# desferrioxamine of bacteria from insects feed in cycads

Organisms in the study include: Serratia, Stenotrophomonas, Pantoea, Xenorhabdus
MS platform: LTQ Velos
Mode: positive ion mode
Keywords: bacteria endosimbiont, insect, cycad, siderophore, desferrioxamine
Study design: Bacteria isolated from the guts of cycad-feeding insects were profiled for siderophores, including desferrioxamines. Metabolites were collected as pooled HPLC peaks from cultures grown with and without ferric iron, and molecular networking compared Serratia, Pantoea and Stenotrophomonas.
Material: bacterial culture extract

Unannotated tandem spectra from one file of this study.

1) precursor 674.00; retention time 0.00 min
403.1639 = 89; 430.1674 = 56; 431.0563 = 39; 462.0920 = 45; 470.0456 = 32; 527.0200 = 61; 528.0896 = 127; 546.0936 = 439; 572.0430 = 96; 573.0281 = 594; 610.0040 = 60; 611.1390 = 30; 612.0630 = 640; 628.1231 = 30; 629.1320 = 515; 630.0293 = 213; 656.0747 = 405; 657.1449 = 999

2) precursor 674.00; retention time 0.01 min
403.1570 = 65; 430.1004 = 50; 431.1018 = 32; 462.0602 = 46; 527.0068 = 78; 528.0801 = 97; 546.0745 = 510; 571.9822 = 74; 573.0099 = 531; 609.9745 = 57; 612.0619 = 546; 629.0984 = 487; 630.0026 = 163; 656.0383 = 411; 657.0968 = 999

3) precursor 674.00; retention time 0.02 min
403.2042 = 66; 430.1117 = 53; 431.1345 = 43; 462.0462 = 36; 527.0391 = 75; 528.0569 = 86; 546.1218 = 529; 555.0024 = 43; 572.0876 = 125; 573.0295 = 663; 610.0400 = 59; 612.0930 = 772; 629.1516 = 519; 630.0677 = 249; 656.0724 = 510; 657.1434 = 999

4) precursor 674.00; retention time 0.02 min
403.1915 = 90; 430.1218 = 44; 431.1183 = 64; 449.1036 = 37; 462.2320 = 41; 527.0321 = 53; 528.1062 = 103; 546.0872 = 488; 546.6962 = 34; 572.0480 = 93; 573.0506 = 653; 577.0274 = 43; 610.0421 = 53; 611.1190 = 37; 612.1102 = 712; 629.1628 = 503; 630.0939 = 219; 656.0781 = 430; 657.1569 = 999

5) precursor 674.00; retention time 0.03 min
226.0902 = 32; 403.1812 = 68; 430.1451 = 86; 462.1115 = 46; 470.1190 = 40; 484.1806 = 32; 500.1815 = 30; 527.0475 = 63; 528.0881 = 126; 546.0946 = 529; 572.0591 = 86; 573.0190 = 499; 577.1190 = 37; 610.0857 = 85; 612.0699 = 599; 629.1436 = 516; 630.2049 = 217; 646.1499 = 35; 656.0498 = 425; 657.1344 = 999

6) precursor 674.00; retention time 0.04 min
403.1492 = 95; 430.1243 = 81; 431.2328 = 49; 462.0761 = 54; 470.1147 = 45; 527.0285 = 80; 528.0402 = 95; 546.0963 = 604; 555.0564 = 31; 572.0299 = 133; 573.0173 = 691; 575.1345 = 30; 577.0834 = 46; 610.1439 = 72; 612.0770 = 819; 629.1481 = 594; 630.0714 = 225; 656.0876 = 484; 657.1135 = 999

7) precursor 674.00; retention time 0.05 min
403.1505 = 66; 430.1909 = 71; 431.1624 = 40; 462.1320 = 45; 470.1367 = 46; 527.0520 = 81; 528.0865 = 84; 546.0659 = 451; 546.7278 = 33; 557.1080 = 32; 572.1182 = 111; 573.0234 = 585; 610.1451 = 70; 612.0851 = 558; 629.1453 = 522; 630.0264 = 160; 656.0957 = 371; 657.1348 = 999

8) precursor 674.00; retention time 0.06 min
352.0413 = 31; 403.1393 = 84; 430.1851 = 84; 431.1299 = 38; 462.0951 = 34; 500.1818 = 34; 527.1202 = 96; 528.0594 = 78; 546.1466 = 536; 572.0364 = 60; 573.0437 = 435; 610.0874 = 65; 612.0702 = 496; 629.1603 = 451; 630.0256 = 242; 656.0918 = 368; 657.1124 = 999; 657.8049 = 58

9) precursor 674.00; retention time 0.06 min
403.1553 = 111; 430.0762 = 146; 431.1541 = 59; 462.0252 = 36; 470.0852 = 33; 500.2166 = 36; 527.0598 = 123; 528.1804 = 74; 546.0806 = 555; 557.0197 = 39; 571.9998 = 85; 573.0361 = 488; 610.1046 = 39; 612.0814 = 705; 613.1002 = 38; 629.1383 = 495; 630.0949 = 226; 656.0905 = 449; 657.1620 = 999

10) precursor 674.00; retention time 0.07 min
352.0574 = 36; 403.2005 = 45; 430.1472 = 53; 431.1787 = 58; 462.0908 = 47; 470.0679 = 34; 476.0772 = 31; 527.1135 = 56; 528.0983 = 109; 546.1002 = 490; 572.0440 = 117; 573.0422 = 710; 610.1093 = 45; 612.1107 = 799; 629.1709 = 469; 630.0425 = 252; 656.1125 = 522; 657.1113 = 999

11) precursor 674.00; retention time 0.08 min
403.2081 = 63; 430.1196 = 86; 431.0584 = 42; 462.0050 = 36; 470.1318 = 35; 527.1412 = 68; 528.0939 = 98; 546.0893 = 471; 557.0609 = 37; 572.0551 = 91; 573.0232 = 485; 610.0383 = 41; 611.0736 = 34; 612.0627 = 521; 629.1377 = 384; 630.0552 = 180; 656.0652 = 354; 657.1329 = 999

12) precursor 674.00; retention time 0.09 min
403.2130 = 78; 430.1172 = 98; 431.1544 = 50; 462.0348 = 47; 470.0994 = 44; 527.0981 = 84; 528.1031 = 119; 539.1407 = 35; 546.1030 = 565; 572.0337 = 71; 573.0323 = 445; 610.1166 = 46; 612.0701 = 448; 629.1451 = 549; 630.0983 = 156; 656.0764 = 406; 657.1181 = 999; 657.7515 = 44

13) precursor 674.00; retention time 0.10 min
403.1331 = 100; 430.0926 = 102; 431.1623 = 52; 462.0623 = 36; 470.0335 = 42; 476.0883 = 40; 527.1458 = 64; 528.0731 = 108; 539.0173 = 37; 546.0853 = 542; 556.9758 = 57; 572.0776 = 80; 573.0043 = 529; 577.0952 = 37; 610.0756 = 56; 612.0504 = 525; 613.0955 = 36; 629.0963 = 524; 630.0478 = 217; 638.0825 = 33; 656.0612 = 344; 657.1122 = 999

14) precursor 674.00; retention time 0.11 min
403.2041 = 68; 430.1475 = 59; 431.1114 = 49; 462.1733 = 35; 527.1082 = 65; 528.1056 = 95; 546.0966 = 448; 571.9133 = 75; 573.0176 = 474; 610.0964 = 45; 612.1018 = 574; 629.1438 = 474; 630.0265 = 136; 656.0857 = 438; 657.1558 = 999

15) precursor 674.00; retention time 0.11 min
352.0581 = 35; 403.1779 = 81; 430.1834 = 77; 431.2278 = 45; 462.0765 = 46; 470.0899 = 49; 476.0811 = 36; 484.1563 = 34; 500.2102 = 40; 527.1032 = 103; 528.0640 = 100; 546.1427 = 539; 557.0594 = 57; 572.0907 = 98; 573.0562 = 626; 610.0869 = 31; 612.1013 = 602; 629.1520 = 571; 630.0886 = 268; 656.0988 = 425; 657.1346 = 999; 657.7826 = 53

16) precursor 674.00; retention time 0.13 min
403.1303 = 60; 430.0763 = 81; 431.2300 = 32; 462.1333 = 37; 527.0428 = 63; 528.1536 = 118; 546.0891 = 434; 557.0979 = 35; 572.0367 = 67; 573.0490 = 594; 610.0173 = 49; 611.2051 = 30; 612.1136 = 679; 629.1232 = 475; 630.0675 = 170; 656.1171 = 429; 657.1247 = 999

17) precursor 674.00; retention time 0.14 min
403.1904 = 58; 430.0574 = 111; 431.1588 = 34; 462.1513 = 50; 470.0964 = 32; 527.0420 = 49; 528.0786 = 98; 546.0364 = 533; 557.0774 = 42; 572.0156 = 94; 573.0052 = 515; 610.0239 = 66; 612.0542 = 570; 613.0484 = 31; 629.1213 = 475; 630.0562 = 216; 656.0569 = 386; 657.1201 = 999

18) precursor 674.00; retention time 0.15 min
403.2125 = 62; 430.1702 = 63; 431.1701 = 54; 527.1240 = 71; 528.1294 = 78; 546.0908 = 511; 572.0070 = 92; 573.0249 = 723; 577.0421 = 31; 610.0191 = 48; 612.0819 = 759; 629.1296 = 562; 630.0408 = 274; 656.0735 = 445; 657.1437 = 999

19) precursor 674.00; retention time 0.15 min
403.2168 = 85; 430.2257 = 94; 431.1260 = 50; 470.0970 = 39; 476.0891 = 38; 527.1367 = 95; 528.1005 = 103; 546.1036 = 604; 557.0795 = 30; 572.0540 = 74; 573.0398 = 522; 610.0730 = 49; 612.0872 = 651; 629.1559 = 508; 630.0460 = 218; 656.0966 = 470; 657.1660 = 999

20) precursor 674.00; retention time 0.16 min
226.1140 = 33; 403.1912 = 83; 430.1024 = 83; 431.0985 = 33; 462.1219 = 30; 470.1313 = 31; 527.0373 = 86; 528.1681 = 95; 546.0807 = 501; 557.1075 = 47; 572.1459 = 46; 572.9963 = 470; 610.0564 = 51; 612.0446 = 511; 629.1128 = 442; 630.0273 = 170; 656.0654 = 364; 657.0977 = 999

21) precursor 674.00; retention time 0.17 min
352.0853 = 30; 403.1981 = 95; 430.0665 = 41; 431.1855 = 34; 462.1098 = 43; 466.0774 = 31; 484.1081 = 31; 527.0601 = 64; 528.1052 = 103; 546.1226 = 578; 572.0455 = 116; 573.0415 = 768; 610.0464 = 70; 611.1707 = 35; 612.0869 = 745; 613.1461 = 38; 629.1445 = 494; 630.0910 = 268; 638.2791 = 38; 656.0942 = 539; 657.1535 = 999

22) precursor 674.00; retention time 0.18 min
403.1356 = 57; 430.1373 = 82; 431.1834 = 43; 449.2569 = 36; 462.1588 = 50; 470.1482 = 44; 500.1508 = 33; 527.1464 = 72; 528.0864 = 106; 546.1058 = 568; 557.1389 = 42; 572.0840 = 94; 572.9897 = 570; 573.6071 = 32; 577.1738 = 44; 610.0189 = 62; 612.0306 = 600; 613.0876 = 40; 629.1044 = 613; 630.0635 = 253; 638.0710 = 33; 656.0811 = 388; 657.1192 = 999; 657.7823 = 32

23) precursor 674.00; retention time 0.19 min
403.1769 = 62; 430.0344 = 51; 431.0643 = 30; 462.1352 = 46; 470.1562 = 31; 500.1049 = 46; 527.0440 = 65; 528.0925 = 104; 546.0641 = 500; 571.9838 = 129; 573.0157 = 693; 573.8270 = 30; 577.1425 = 32; 610.0634 = 51; 612.0677 = 749; 613.0698 = 30; 629.1285 = 520; 630.0616 = 262; 656.0688 = 539; 657.1172 = 999

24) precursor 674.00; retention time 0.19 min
403.2569 = 85; 430.1725 = 72; 431.2024 = 40; 527.0681 = 72; 528.0964 = 118; 546.1080 = 487; 557.0967 = 34; 571.8922 = 80; 573.0472 = 618; 610.0005 = 51; 612.0833 = 555; 629.1447 = 459; 630.0676 = 207; 656.0938 = 456; 657.1472 = 999

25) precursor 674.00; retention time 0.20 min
352.0872 = 43; 403.1724 = 53; 430.1770 = 91; 431.2576 = 54; 462.1246 = 43; 527.0772 = 89; 528.1733 = 105; 546.0918 = 516; 557.0736 = 31; 572.0471 = 123; 573.0497 = 632; 577.1501 = 44; 610.0984 = 73; 611.1969 = 31; 612.0815 = 686; 629.1541 = 461; 630.0521 = 240; 656.1056 = 469; 657.1232 = 999; 657.7692 = 67

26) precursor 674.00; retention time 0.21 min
403.1913 = 75; 430.1127 = 73; 431.1342 = 58; 462.0570 = 46; 470.0770 = 31; 484.1366 = 32; 527.0541 = 81; 528.0479 = 122; 546.1208 = 570; 572.0627 = 85; 573.0519 = 552; 610.0687 = 56; 611.1146 = 38; 612.1135 = 732; 629.1748 = 583; 630.0751 = 258; 656.1017 = 408; 657.1647 = 999

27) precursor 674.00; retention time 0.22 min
403.1801 = 77; 430.2331 = 74; 431.1845 = 30; 449.0996 = 33; 462.1410 = 32; 466.0804 = 38; 470.0860 = 33; 527.0995 = 83; 528.0920 = 71; 546.0757 = 522; 546.6768 = 40; 557.1001 = 39; 572.0262 = 125; 573.0409 = 724; 577.0569 = 46; 610.0817 = 39; 612.0739 = 749; 629.1447 = 587; 630.0504 = 276; 656.0936 = 515; 657.1249 = 999; 657.7629 = 31

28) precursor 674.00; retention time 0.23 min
403.1481 = 77; 430.1412 = 49; 431.1400 = 39; 462.1317 = 72; 470.0891 = 31; 527.0675 = 57; 528.0783 = 111; 546.1026 = 533; 572.0132 = 86; 573.0220 = 658; 610.0098 = 55; 612.0808 = 696; 629.1483 = 501; 630.0434 = 186; 656.0839 = 444; 657.1385 = 999

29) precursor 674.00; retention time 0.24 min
403.1414 = 68; 430.1740 = 69; 431.1167 = 46; 462.1213 = 42; 470.1886 = 36; 527.0209 = 71; 528.2168 = 99; 546.0837 = 479; 572.0087 = 107; 573.0237 = 580; 577.0698 = 30; 610.1349 = 41; 612.0878 = 630; 629.1678 = 496; 630.0685 = 226; 656.1096 = 369; 657.1530 = 999

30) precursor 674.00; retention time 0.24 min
403.1969 = 105; 430.2035 = 122; 431.2129 = 46; 462.1643 = 52; 470.0630 = 42; 527.0265 = 90; 528.0444 = 112; 546.0905 = 573; 572.1376 = 57; 573.0244 = 606; 577.1827 = 38; 610.1523 = 52; 611.1857 = 35; 612.0719 = 619; 629.1714 = 590; 630.0811 = 256; 638.1399 = 33; 656.0693 = 472; 657.1442 = 999

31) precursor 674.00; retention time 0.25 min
403.1596 = 88; 430.1107 = 60; 462.1718 = 56; 470.0510 = 37; 527.0955 = 103; 528.0609 = 82; 545.2708 = 31; 546.1334 = 453; 572.0168 = 86; 573.0596 = 483; 610.0397 = 37; 612.0733 = 638; 613.0225 = 31; 629.1207 = 430; 630.0917 = 190; 656.0637 = 414; 657.1346 = 999

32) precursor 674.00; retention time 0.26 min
403.1754 = 69; 430.1041 = 37; 431.2042 = 47; 462.1631 = 35; 466.1534 = 40; 470.1317 = 44; 484.2918 = 51; 527.0342 = 67; 528.0208 = 121; 546.1049 = 544; 557.1641 = 53; 572.0506 = 118; 573.0188 = 588; 610.0845 = 48; 612.0750 = 616; 628.2263 = 31; 629.1218 = 513; 630.1338 = 201; 656.0720 = 424; 657.1188 = 999

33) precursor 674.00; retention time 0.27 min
403.1938 = 81; 430.1219 = 67; 431.1659 = 56; 462.1560 = 46; 470.1262 = 44; 527.1890 = 59; 528.0830 = 90; 546.1091 = 518; 557.0900 = 34; 572.0327 = 70; 573.0510 = 601; 610.0081 = 63; 612.0956 = 643; 628.2228 = 32; 629.1190 = 430; 630.0567 = 230; 656.1023 = 474; 657.1560 = 999

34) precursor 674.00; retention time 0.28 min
403.1338 = 61; 430.1110 = 113; 431.1090 = 36; 462.0799 = 55; 484.1029 = 32; 527.0448 = 73; 528.1287 = 77; 546.1267 = 421; 571.9489 = 72; 573.0100 = 416; 610.0295 = 50; 612.0757 = 543; 629.1525 = 440; 630.0931 = 248; 656.0687 = 376; 657.1125 = 999; 657.7520 = 37

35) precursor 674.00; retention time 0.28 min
403.1501 = 59; 430.1037 = 115; 431.1464 = 61; 462.1702 = 45; 470.0832 = 56; 527.0485 = 123; 528.1242 = 106; 546.1357 = 519; 557.0469 = 65; 572.0817 = 72; 573.0469 = 394; 610.1021 = 52; 612.1096 = 441; 612.9620 = 34; 629.1537 = 542; 630.0803 = 161; 656.1022 = 351; 657.1554 = 999

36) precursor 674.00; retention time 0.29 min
403.1994 = 60; 430.1412 = 77; 431.1501 = 35; 462.0734 = 48; 527.1614 = 101; 528.1791 = 87; 546.0948 = 580; 557.1085 = 34; 572.1118 = 87; 573.0294 = 663; 610.1058 = 73; 611.1122 = 49; 612.0910 = 681; 629.1682 = 532; 630.0609 = 226; 656.0836 = 533; 657.1534 = 999

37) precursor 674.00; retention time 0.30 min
403.2145 = 74; 430.2024 = 99; 431.2002 = 41; 462.1484 = 51; 470.0186 = 49; 527.0898 = 64; 528.1547 = 94; 546.1350 = 479; 572.0903 = 60; 573.0517 = 511; 610.0881 = 42; 612.0817 = 579; 629.1599 = 504; 630.1019 = 184; 656.0886 = 363; 657.1597 = 999

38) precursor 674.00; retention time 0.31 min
403.1358 = 65; 430.0920 = 52; 431.0805 = 54; 462.0355 = 38; 484.2477 = 31; 527.1139 = 48; 528.0789 = 86; 546.0859 = 556; 572.0337 = 122; 573.0183 = 700; 610.0724 = 52; 611.3970 = 40; 612.0710 = 761; 613.0840 = 34; 629.1353 = 526; 630.0729 = 231; 656.0641 = 480; 657.1136 = 999; 657.9159 = 31

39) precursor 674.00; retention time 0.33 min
353.1675 = 44; 403.2126 = 41; 430.0490 = 69; 431.1177 = 57; 462.0690 = 33; 470.2486 = 38; 527.0820 = 79; 528.1641 = 105; 546.1010 = 561; 572.0659 = 106; 573.0389 = 673; 610.0939 = 36; 611.3008 = 39; 612.1100 = 808; 629.1597 = 516; 630.0738 = 264; 656.0768 = 450; 657.1229 = 999; 657.7970 = 50

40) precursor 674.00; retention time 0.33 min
352.1128 = 30; 403.0975 = 104; 430.0841 = 63; 431.1796 = 53; 475.9669 = 34; 527.0702 = 112; 528.0980 = 92; 546.0980 = 556; 572.0800 = 105; 573.0198 = 613; 611.0850 = 33; 612.1111 = 699; 629.1428 = 485; 630.1036 = 233; 638.2623 = 31; 656.0789 = 454; 657.1558 = 999
